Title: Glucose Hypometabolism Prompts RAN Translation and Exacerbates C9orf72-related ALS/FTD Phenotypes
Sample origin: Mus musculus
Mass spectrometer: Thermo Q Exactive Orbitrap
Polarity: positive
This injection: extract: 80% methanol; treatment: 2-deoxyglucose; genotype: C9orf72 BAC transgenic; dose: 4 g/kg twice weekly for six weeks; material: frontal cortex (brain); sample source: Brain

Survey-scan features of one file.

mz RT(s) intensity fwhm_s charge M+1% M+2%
169.097 663 3.2e4 8 - - -
72.793 663 2.5e4 6 - - -
86.060 664 4.0e5 81 - - -
290.079 664 3.5e5 20 - - -
128.143 664 2.1e5 399 - - -
181.162 664 1.2e5 15 - - -
270.099 664 1.2e5 7 - - -
962.232 664 8.2e4 7 - - -
89.059 664 8.1e4 35 - - -
206.077 664 6.9e4 14 - - -
191.163 664 5.8e4 17 - - -
116.016 664 3.0e4 7 - - -
77.021 666 3.2e5 14 - - -
162.021 666 2.9e5 12 - - -
76.021 666 2.0e5 12 - - -
84.042 666 7.6e4 5 - - -
173.091 666 7.4e4 8 - - -
302.134 666 7.3e4 14 - - -
76.020 666 7.3e4 15 - - -
212.148 666 7.2e4 6 - - -
125.107 666 6.2e4 14 - - -
113.107 666 6.1e4 10 - - -
77.272 666 3.5e4 11 - - -
291.064 667 2.3e5 12 - - -
152.070 667 9.9e4 6 - - -
138.091 667 6.9e4 14 - - -
129.102 667 6.1e4 13 - - -
168.065 667 6.1e4 15 - - -
155.117 667 6.0e4 12 - - -
132.065 667 4.0e4 11 - - -
308.114 668 3.5e5 11 - - -
327.007 668 1.1e5 20 - - -
490.223 668 8.0e4 8 - - -
228.195 668 4.9e4 12 - - -
128.081 668 3.0e4 11 - - -
245.058 669 1.8e5 10 - - -
268.103 669 1.6e5 14 - - -
922.253 669 1.3e5 8 - - -
142.032 669 1.3e5 11 - - -
386.066 669 8.5e4 8 - - -
